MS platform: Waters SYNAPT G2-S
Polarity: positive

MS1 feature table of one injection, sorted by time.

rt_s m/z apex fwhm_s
836 882.757 2.0e3 210
836 830.726 1.8e3 121
836 882.703 1.4e3 209
836 865.725 1.0e3 30
836 359.239 8.3e2 82
836 816.655 8.0e2 33
836 642.422 7.7e2 15
836 606.887 7.5e2 31
836 620.410 7.1e2 15
836 581.899 6.9e2 6
836 349.183 6.8e2 43
836 917.699 6.3e2 38
836 1152.279 5.8e2 8
837 171.099 8.7e2 102
837 686.448 8.7e2 27
837 895.765 5.6e2 10
837 204.088 5.5e2 7
839 230.141 2.6e3 209
839 357.146 2.3e3 115
839 385.178 1.5e3 163
839 194.117 6.9e2 9
840 409.279 2.2e3 23
840 365.277 2.2e3 18
840 371.326 1.8e3 11
840 139.050 1.4e3 11
840 305.156 1.3e3 229
840 874.710 1.0e3 7
840 705.983 7.0e2 7
841 268.263 1.9e3 13
841 118.086 1.7e3 12
841 296.294 6.4e2 8
842 365.105 2.1e3 8
842 395.220 1.9e3 6
842 245.879 1.3e3 5
842 354.193 1.1e3 4
842 1112.207 9.3e2 5
842 181.986 8.3e2 5
842 106.015 6.5e2 5
843 132.946 2.8e3 6
843 250.862 2.8e3 5
843 173.973 2.2e3 5
843 140.976 2.2e3 5
843 252.858 2.1e3 4
843 109.515 2.1e3 11
843 114.957 1.8e3 7
843 111.020 1.8e3 6
843 209.013 1.7e3 5
843 121.957 1.7e3 4
843 150.957 1.6e3 4
843 110.008 1.5e3 4
843 223.988 1.4e3 10
843 158.986 1.4e3 5
843 145.954 1.4e3 7
843 184.985 1.1e3 6
843 465.170 1.1e3 5
844 112.018 1.1e3 4
844 1112.426 8.6e2 5
845 247.866 2.8e3 5
845 218.910 2.7e3 6
845 153.993 1.9e3 5
845 422.340 1.8e3 5
845 130.978 1.0e3 5
845 475.324 9.9e2 21
846 143.996 2.3e3 6
846 461.213 2.1e3 8
846 102.970 1.8e3 5
846 410.166 1.7e3 7
846 156.890 1.6e3 10
846 225.912 1.6e3 17
846 197.916 9.7e2 5
848 448.157 1.5e3 10
848 406.172 1.2e3 10
849 995.238 1.2e3 13
849 313.905 1.2e3 10
849 240.885 1.2e3 6
849 447.198 1.2e3 5
849 1169.769 1.1e3 4
850 130.958 1.9e3 4
850 155.974 1.4e3 7
850 178.990 9.9e2 8
851 137.964 2.8e3 21
851 1100.718 2.2e3 15
851 1181.777 1.8e3 15
851 1100.079 1.7e3 11
851 1180.524 1.6e3 6
851 1050.635 1.5e3 19
851 1100.959 1.5e3 11
851 984.436 1.5e3 12
851 1181.587 1.4e3 15
851 1037.124 1.4e3 10
851 1169.578 1.4e3 19
851 1039.179 1.4e3 19
851 1039.750 1.3e3 7
851 1168.647 1.2e3 13
851 1170.149 1.1e3 6
852 1038.694 2.0e3 10
852 1181.836 2.0e3 18
852 1036.793 1.8e3 11
852 1050.577 1.7e3 17
852 891.106 1.7e3 11
